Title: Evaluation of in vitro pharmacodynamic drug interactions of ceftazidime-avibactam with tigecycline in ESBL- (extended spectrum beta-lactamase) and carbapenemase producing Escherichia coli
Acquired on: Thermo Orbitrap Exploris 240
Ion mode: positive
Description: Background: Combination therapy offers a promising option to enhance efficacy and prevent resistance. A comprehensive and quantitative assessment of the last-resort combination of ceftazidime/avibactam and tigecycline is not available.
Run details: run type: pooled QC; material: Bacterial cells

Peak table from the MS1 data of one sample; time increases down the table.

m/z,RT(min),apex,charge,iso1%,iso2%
186.1235,9.86,1.6e6,-,-,-
76.0391,9.88,5.4e6,-,-,-
265.0851,9.88,3.8e6,1,10,6
334.1605,9.88,2.8e6,1,13,-
465.2008,9.88,2.6e6,1,22,6
616.2926,9.88,1.5e6,1,35,-
473.1874,9.88,7.1e5,1,30,-
129.0656,9.88,6.6e5,-,-,-
298.1870,9.89,2.2e6,1,18,-
74.0599,9.89,1.8e6,-,-,-
275.1235,9.89,9.2e5,-,-,-
201.1232,9.89,6.3e5,-,-,-
459.2444,9.89,5.7e5,-,-,-
274.1758,9.91,1.3e6,1,20,-
370.1581,9.91,9.9e5,1,24,-
410.1919,9.91,6.5e5,1,33,-
286.1394,9.91,6.2e5,-,-,-
376.1711,9.92,3.0e6,1,16,-
424.2633,9.92,1.2e6,-,-,-
118.0861,9.94,5.5e6,-,-,-
483.2555,9.94,1.9e6,-,-,-
270.1576,9.94,1.7e6,1,11,-
122.0830,9.94,8.6e5,-,-,-
287.1347,9.94,6.4e5,-,-,-
269.1640,9.95,3.6e6,-,-,-
390.1868,9.95,2.9e6,1,17,-
408.1761,9.95,2.0e6,1,26,-
74.0599,9.95,1.7e6,-,-,-
468.2084,9.95,1.6e6,1,24,-
287.1478,9.95,1.4e6,-,-,-
437.2503,9.95,1.2e6,1,26,-
269.1465,9.95,6.2e5,-,-,-
594.2976,9.95,6.0e5,-,-,-
90.0548,9.97,4.7e6,-,-,-
161.0919,9.97,3.6e6,1,7,-
186.1236,9.97,3.5e6,2,17,-
269.1679,9.97,1.4e6,-,-,-
269.1508,9.97,1.3e6,-,-,-
274.1869,9.97,6.6e5,-,-,-
234.1164,9.98,7.1e5,-,-,-
488.3074,9.98,6.4e5,1,30,-
118.0861,10.00,5.7e6,-,-,-
423.2598,10.00,5.2e6,-,-,-
291.1424,10.00,1.6e6,-,-,-
269.1728,10.00,6.3e5,2,32,-
170.0922,10.02,1.8e6,-,-,-
284.1713,10.03,1.7e6,1,9,13
72.0806,10.05,5.4e6,-,-,-
269.1105,10.05,2.7e6,1,17,-
258.1559,10.05,9.9e5,-,-,-
624.2977,10.05,6.3e5,-,-,-
493.2499,10.06,4.9e6,1,23,4
148.0603,10.06,2.9e6,1,5,-
446.2969,10.06,2.6e6,1,19,-
248.1259,10.06,1.4e6,-,-,-
229.1181,10.06,1.1e6,1,12,-
72.0794,10.06,1.1e6,-,-,-
580.2816,10.06,1.0e6,1,32,93
130.0497,10.06,7.0e5,-,-,-
515.2320,10.06,5.4e5,-,-,-
334.1605,10.08,3.7e6,1,14,-
537.2185,10.08,6.1e5,1,29,-
269.1131,10.09,3.8e6,1,12,-
86.0963,10.11,6.1e6,-,-,-
104.0705,10.11,4.3e6,-,-,-
291.0972,10.11,3.0e6,1,16,-
190.1184,10.11,2.5e6,1,9,-
475.2394,10.11,2.4e6,1,23,6
304.1499,10.11,5.6e5,-,-,-
244.1655,10.12,6.6e5,-,-,-
87.0551,10.12,5.8e5,-,-,-
403.2185,10.12,5.7e5,-,-,-
133.0606,10.14,3.9e6,1,5,-
74.0599,10.14,1.6e6,-,-,-
414.2091,10.14,1.4e6,1,16,-
256.1422,10.14,8.5e5,-,-,-
458.2969,10.14,8.0e5,1,24,-
751.3718,10.15,1.6e6,1,33,12
175.1076,10.15,1.2e6,-,-,-
388.1348,10.15,7.4e5,-,-,-
329.1816,10.15,6.9e5,-,-,-
376.1824,10.15,6.4e5,-,-,-
60.0443,10.17,4.3e6,-,-,-
179.1283,10.17,2.1e6,2,22,-
358.2465,10.17,8.5e5,-,-,-
515.2568,10.17,6.2e5,1,29,-
260.1239,10.17,5.7e5,-,-,-
587.2598,10.19,2.7e6,1,28,-
345.2493,10.19,2.1e6,1,21,-
437.2503,10.19,7.8e5,1,23,-
83.0602,10.19,7.7e5,-,-,-
270.1577,10.20,3.1e6,-,-,-
156.0766,10.20,2.9e6,1,9,6
88.0392,10.20,2.7e6,-,-,-
191.1025,10.20,2.5e6,1,8,-
457.2400,10.20,1.9e6,1,23,-
561.7979,10.20,1.1e6,2,78,-
110.0568,10.20,7.1e5,-,-,-
110.0712,10.20,6.6e5,-,-,-
410.1553,10.20,6.4e5,-,-,-
67.2906,10.20,6.3e5,-,-,-
270.1809,10.22,2.8e6,1,13,-
568.2718,10.23,4.0e6,1,22,7
525.3388,10.23,2.5e6,1,31,-
513.3137,10.23,7.0e5,-,-,-
354.2132,10.23,6.5e5,1,25,-
112.0868,10.23,6.5e5,-,-,-
90.0548,10.25,4.4e6,-,-,-
390.1867,10.25,2.1e6,1,19,-
102.0548,10.25,1.2e6,-,-,-
346.0543,10.25,9.5e5,-,-,-
681.3188,10.25,6.0e5,1,30,-
269.0991,10.25,5.7e5,-,-,-
271.1674,10.26,1.7e6,-,-,-
272.1349,10.28,3.8e6,1,11,-
412.1838,10.28,9.0e5,-,-,-
484.2033,10.28,5.9e5,-,-,-
251.1500,10.29,3.3e6,1,14,-
271.1646,10.29,9.0e5,-,-,-
331.1607,10.29,8.4e5,1,17,-
118.0861,10.31,5.4e6,-,-,-
555.2288,10.31,1.4e6,1,31,-
568.2599,10.31,6.9e5,-,-,-
269.2214,10.31,5.5e5,-,-,-
516.3132,10.32,1.5e6,1,21,-
537.2659,10.32,6.4e5,1,24,-
502.2502,10.34,3.4e6,1,23,-
489.2186,10.34,2.2e6,1,23,-
246.1100,10.34,2.0e6,-,-,-
70.0637,10.34,1.6e6,-,-,-
515.2816,10.34,1.2e6,1,22,-
267.0949,10.34,1.1e6,1,19,-
61.2786,10.34,5.4e5,-,-,-
578.2659,10.36,2.1e6,1,27,-
591.2977,10.36,9.8e5,1,39,-
356.1424,10.36,7.0e5,-,-,-
148.0602,10.36,6.2e5,-,-,-
343.1720,10.36,6.1e5,-,-,-
72.0807,10.37,3.4e6,-,-,-
755.3552,10.37,1.1e6,1,43,-
536.3071,10.37,9.5e5,1,35,-
420.1849,10.37,5.7e5,-,-,-
604.2813,10.39,8.8e5,1,33,-
237.9628,10.39,6.7e5,-,-,-
475.2393,10.40,1.3e6,1,28,-
150.0581,10.42,3.7e6,-,-,-
256.1653,10.42,2.6e6,1,15,-
276.1074,10.42,2.3e6,1,17,-
227.6547,10.42,1.3e6,2,29,-
318.1655,10.42,1.1e6,1,17,-
409.2553,10.42,7.5e5,1,26,-
428.2101,10.42,7.5e5,2,41,-
199.0824,10.42,6.3e5,-,-,-
323.1841,10.43,1.6e6,-,-,-
361.1714,10.43,6.6e5,-,-,-
191.1024,10.45,1.0e6,-,-,-
517.2862,10.45,5.7e5,1,28,-
244.1289,10.46,3.6e6,-,-,-
586.2821,10.46,3.0e6,1,29,6
120.0806,10.46,1.8e6,-,-,-
258.1558,10.46,9.8e5,1,11,-
411.2347,10.46,6.2e5,-,-,-
118.0861,10.48,5.4e6,-,-,-
168.0765,10.48,4.6e6,1,7,-
120.0653,10.48,4.1e6,-,-,-
72.0806,10.48,3.9e6,-,-,-
104.0704,10.48,3.7e6,-,-,-
372.1873,10.48,1.2e6,1,18,-
460.2330,10.48,8.3e5,1,21,-
384.1873,10.49,3.2e6,1,21,-
227.1024,10.49,2.8e6,1,12,-
231.0973,10.49,1.9e6,1,8,-
229.1293,10.49,1.9e6,1,11,-
428.2863,10.49,9.3e5,1,21,-
485.2348,10.49,8.7e5,-,-,-
506.2239,10.49,6.4e5,1,19,-
467.2606,10.51,1.5e6,1,26,-
244.1653,10.51,8.5e5,-,-,-
72.0806,10.52,3.6e6,-,-,-
106.0497,10.52,2.0e6,-,-,-
600.3129,10.52,5.4e5,1,34,-
90.0548,10.54,4.4e6,-,-,-
311.1234,10.54,2.3e6,1,16,-
293.1128,10.54,1.6e6,1,13,-
230.1496,10.54,1.1e6,-,-,-
346.1605,10.54,6.4e5,-,-,-
147.0762,10.55,3.4e6,-,-,-
237.0901,10.55,2.1e6,1,10,-
275.1347,10.55,1.4e6,-,-,-
581.8135,10.55,1.1e6,2,57,-
230.1133,10.55,9.5e5,-,-,-
203.1024,10.55,9.1e5,-,-,-
118.0861,10.57,5.7e6,-,-,-
221.1130,10.57,4.6e6,1,8,-
520.2759,10.57,1.1e6,1,30,-
556.2718,10.57,8.5e5,1,26,-
74.0599,10.58,1.3e6,-,-,-
562.2709,10.58,1.0e6,1,29,-
458.2968,10.58,8.5e5,-,-,-
359.2649,10.58,8.4e5,1,19,-
511.3231,10.58,8.3e5,1,25,-
414.1979,10.60,1.0e6,1,19,-
358.1718,10.60,5.9e5,-,-,-
542.2561,10.63,5.6e5,-,-,-
150.0581,10.65,3.8e6,-,-,-
345.2241,10.65,1.6e6,1,19,12
186.1235,10.66,6.2e6,-,-,-
72.0806,10.68,3.7e6,-,-,-
120.0653,10.69,3.7e6,-,-,-
289.1999,10.71,5.9e6,1,7,6
323.1840,10.71,1.7e6,-,-,-
70.0638,10.71,1.5e6,-,-,-
575.3979,10.71,1.0e6,1,30,-
612.2980,10.71,8.8e5,-,-,-
310.1843,10.71,7.8e5,-,-,-
72.0512,10.71,6.8e5,-,-,-
609.3821,10.71,5.5e5,1,34,-
120.0806,10.72,1.6e6,1,15,-
74.0599,10.74,1.4e6,-,-,-
132.0653,10.74,1.2e6,-,-,-
362.1554,10.74,8.9e5,-,-,-
288.1886,10.74,6.6e5,-,-,-
288.2686,10.74,6.5e5,-,-,-
176.1028,10.75,5.2e6,1,7,-
159.0762,10.75,4.0e6,1,9,-
203.1500,10.75,2.1e6,1,7,-
189.0868,10.75,1.7e6,-,-,-
272.1349,10.75,1.1e6,-,-,-
84.0805,10.75,6.4e5,-,-,-
376.1711,10.77,7.5e5,1,20,-
260.1864,10.77,5.6e5,-,-,-
86.0963,10.80,5.1e6,-,-,-
274.1872,10.82,4.6e6,1,13,-
150.0581,10.82,3.8e6,-,-,-
603.3337,10.82,3.2e6,1,29,-
467.2606,10.82,9.2e5,1,17,-
428.2610,10.83,1.5e6,1,25,-
372.2368,10.83,8.9e5,-,-,-
84.0442,10.85,3.1e6,-,-,-
330.1767,10.85,2.1e6,-,-,-
149.0634,10.85,2.1e6,-,-,-
260.1868,10.85,9.9e5,-,-,-
744.3503,10.85,6.7e5,1,42,-
403.2295,10.86,1.2e6,-,-,-
359.2397,10.86,8.4e5,-,-,-
290.1344,10.86,5.5e5,-,-,-
175.1187,10.86,5.5e5,-,-,-
457.2399,10.88,4.5e6,1,22,-
346.1830,10.88,1.6e6,-,-,-
414.1980,10.88,1.1e6,1,19,-
148.0346,10.88,5.5e5,-,-,-
148.0854,10.89,1.1e6,-,-,-
267.1007,10.91,4.8e6,1,13,5
343.1721,10.91,2.1e6,1,21,-
218.1246,10.92,4.0e6,1,8,-
288.1920,10.92,1.7e6,-,-,-
153.0770,10.92,1.4e6,-,-,-
556.3192,10.92,1.3e6,1,22,-
297.1076,10.92,1.1e6,-,-,-
85.0283,10.92,8.5e5,-,-,-
131.0530,10.94,5.7e6,1,12,-
131.0337,10.96,1.6e6,-,-,-
476.2821,10.96,1.4e6,-,-,-
495.0777,10.96,5.6e5,-,-,-
148.0661,10.97,1.0e6,-,-,-
295.1779,10.97,8.1e5,-,-,-
228.4163,10.97,8.0e5,-,-,-
301.1502,10.97,7.3e5,-,-,-
451.2657,10.97,6.5e5,-,-,-
148.0628,10.99,6.4e6,1,13,-
148.0647,10.99,2.9e6,-,-,-
129.1021,10.99,1.7e6,-,-,-
243.1701,11.00,5.0e6,1,14,-
261.1939,11.00,3.5e6,-,-,-
519.3858,11.00,1.8e6,1,29,-
84.0791,11.00,1.7e6,-,-,-
244.1290,11.00,1.2e6,-,-,-
84.0807,11.00,1.2e6,-,-,-
282.1787,11.00,9.7e5,-,-,-
65.0496,11.00,7.8e5,-,-,-
428.2611,11.02,1.5e6,-,-,-
299.0999,11.02,1.5e6,-,-,-
502.2976,11.02,9.3e5,-,-,-
177.0868,11.03,2.0e6,-,-,-
456.2085,11.03,1.0e6,1,30,-
748.3722,11.03,8.2e5,1,33,-
416.1773,11.03,6.1e5,-,-,-
70.0650,11.05,4.2e6,-,-,-
376.1711,11.05,1.7e6,1,19,-
361.7006,11.05,1.1e6,2,28,-
246.1811,11.05,1.1e6,-,-,-
217.1545,11.05,7.4e5,-,-,-
357.2493,11.05,5.5e5,-,-,-
499.2981,11.06,4.3e6,1,22,4
488.3074,11.06,1.6e6,1,34,-
415.1932,11.06,1.5e6,1,25,-
514.2976,11.06,1.0e6,1,23,-
568.2715,11.06,7.9e5,1,27,-
442.2292,11.06,7.8e5,-,-,-
409.2442,11.08,5.5e6,1,23,-
343.2336,11.08,2.2e6,1,18,-
260.1603,11.08,1.9e6,1,14,-
737.3564,11.08,9.5e5,1,38,-
612.3452,11.08,9.4e5,1,33,-
584.2666,11.08,8.2e5,1,23,-
201.0868,11.08,8.1e5,-,-,-
118.0861,11.09,5.0e6,-,-,-
331.2336,11.09,4.0e6,1,18,-
458.2969,11.09,2.4e6,1,26,-
362.1555,11.09,1.3e6,1,15,-
203.1388,11.09,1.1e6,-,-,-
485.3077,11.09,1.1e6,1,24,-
189.0868,11.09,8.8e5,-,-,-
388.1712,11.09,5.5e5,-,-,-
302.1706,11.11,3.7e6,1,14,-
104.0705,11.11,2.8e6,-,-,-
368.1472,11.11,5.5e5,-,-,-
319.1397,11.13,5.2e6,1,18,-
446.7350,11.13,2.8e6,2,41,-
354.1148,11.13,2.0e6,1,13,8
343.1609,11.13,1.9e6,1,18,-
324.1184,11.13,9.6e5,1,15,-
412.1710,11.14,5.2e6,1,17,2
90.0548,11.14,3.8e6,-,-,-
618.3235,11.14,2.7e6,1,30,7
499.2505,11.14,1.3e6,1,25,21
543.2402,11.14,9.1e5,1,23,-
423.2599,11.14,6.0e5,1,27,-
72.0806,11.16,3.7e6,-,-,-
446.2427,11.16,1.4e6,1,24,-
173.0918,11.16,8.3e5,-,-,-
84.0806,11.16,5.8e5,-,-,-
150.0581,11.17,3.9e6,-,-,-
190.1184,11.17,3.0e6,1,10,-
104.0705,11.17,2.8e6,-,-,-
389.2390,11.17,1.5e6,1,18,-
354.1768,11.17,8.7e5,-,-,-
201.9836,11.17,6.0e5,-,-,-
390.2113,11.19,1.8e6,2,34,-
290.2085,11.19,7.2e5,-,-,-
242.1861,11.20,2.0e6,-,-,-
603.3338,11.20,1.9e6,1,25,-
282.1786,11.20,6.1e5,-,-,-
86.0963,11.22,5.2e6,-,-,-
375.2234,11.22,3.2e6,1,19,-
274.2123,11.22,2.1e6,1,18,-
289.1999,11.23,3.2e6,1,8,5
575.3979,11.23,6.4e5,-,-,-
625.2934,11.23,5.4e5,1,47,-
72.0806,11.27,3.6e6,-,-,-
288.2066,11.27,3.2e6,-,-,-
376.1711,11.27,3.1e6,1,19,-
288.2132,11.27,1.2e6,-,-,-
690.4020,11.27,9.4e5,1,27,-
118.0861,11.28,4.7e6,-,-,-
201.0868,11.28,4.0e6,1,11,-
387.1871,11.28,1.6e6,1,21,-
74.0599,11.28,1.3e6,-,-,-
625.3407,11.30,5.5e6,1,28,6
342.1769,11.30,3.9e6,1,15,-
313.1742,11.30,3.0e6,2,33,-
604.2816,11.30,1.2e6,1,24,-
225.1232,11.30,9.2e5,-,-,-
317.2180,11.31,1.9e6,1,18,-
665.3607,11.31,7.5e5,1,32,84
189.0868,11.31,6.2e5,-,-,-
334.1795,11.33,2.2e6,2,31,-
207.0974,11.33,2.0e6,1,8,-
321.1918,11.33,1.0e6,2,30,-
388.1824,11.33,8.3e5,-,-,-
240.0979,11.33,8.3e5,-,-,-
410.1643,11.33,6.4e5,-,-,-
223.0746,11.33,5.4e5,-,-,-
375.2058,11.34,1.9e6,-,-,-
584.3394,11.34,1.5e6,1,25,-
610.2819,11.34,1.4e6,-,-,-
601.3407,11.36,1.9e6,1,28,-
746.3819,11.36,1.3e6,1,41,-
375.2347,11.36,1.2e6,1,17,-
641.3759,11.36,1.2e6,1,42,-
156.1493,11.37,6.4e5,-,-,-
472.2034,11.37,5.9e5,1,23,-
150.0581,11.39,3.3e6,-,-,-
558.3237,11.39,2.7e6,1,25,-
255.1338,11.39,6.6e5,1,14,-
451.2295,11.39,6.4e5,1,33,-
218.1134,11.40,1.9e6,1,11,-
486.2917,11.40,1.6e6,1,30,-
241.0793,11.40,1.6e6,-,-,-
177.0868,11.40,6.2e5,-,-,-
320.1449,11.42,7.4e5,-,-,-
501.2298,11.42,5.9e5,1,28,-
374.1555,11.42,5.6e5,-,-,-
74.0599,11.44,1.2e6,-,-,-
156.0766,11.44,6.8e5,-,-,-
417.2451,11.44,6.4e5,-,-,-
120.0806,11.45,1.7e6,1,11,15
256.1421,11.45,6.3e5,-,-,-
237.1344,11.45,5.9e5,-,-,-
403.2296,11.47,4.3e6,1,19,-
